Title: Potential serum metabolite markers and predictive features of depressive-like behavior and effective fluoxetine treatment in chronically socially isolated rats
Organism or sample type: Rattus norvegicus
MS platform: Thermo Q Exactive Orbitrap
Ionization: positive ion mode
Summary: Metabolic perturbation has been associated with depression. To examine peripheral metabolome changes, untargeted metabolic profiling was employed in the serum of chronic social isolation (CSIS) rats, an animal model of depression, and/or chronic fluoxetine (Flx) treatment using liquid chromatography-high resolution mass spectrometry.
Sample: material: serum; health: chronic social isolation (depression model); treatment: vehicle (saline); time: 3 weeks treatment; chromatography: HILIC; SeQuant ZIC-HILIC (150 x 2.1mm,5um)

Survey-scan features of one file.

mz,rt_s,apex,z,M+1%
724.5254,415,1.6e6,1,46
627.5331,415,1.2e6,1,40
533.3243,415,8.6e5,1,30
887.5611,415,4.9e5,1,53
242.0701,415,3.9e5,-,-
262.1277,415,2.2e5,-,-
626.5211,415,6.8e4,-,-
340.1017,418,1.6e6,1,16
768.5514,418,1.6e6,1,42
599.5021,418,4.5e5,1,40
859.5305,418,2.4e5,1,52
298.1138,418,2.0e5,-,-
430.9730,418,1.4e5,-,-
164.0702,418,1.4e5,-,-
286.1522,418,1.3e5,-,-
890.5724,418,1.1e5,-,-
447.9994,418,1.1e5,-,-
105.0446,418,4.3e4,-,-
740.5206,421,1.0e6,1,36
876.5570,421,9.1e5,1,57
766.5351,421,3.8e5,1,41
240.0617,421,3.7e5,-,-
579.1721,421,2.0e5,1,30
83.0484,421,9.9e4,-,-
61.0479,421,8.0e4,-,-
179.0618,425,7.6e5,1,13
742.5354,425,6.3e5,1,48
754.5701,425,6.3e5,1,53
225.0673,425,5.9e5,-,-
726.5407,425,5.0e5,-,-
885.5458,425,3.0e5,1,64
782.6017,425,2.9e5,1,58
83.0672,425,1.9e5,-,-
83.0529,425,1.9e5,-,-
810.6333,425,1.6e5,-,-
863.5611,425,1.3e5,1,41
625.5173,425,1.3e5,-,-
189.0462,425,1.2e5,-,-
218.0364,425,1.1e5,-,-
601.5177,425,1.0e5,-,-
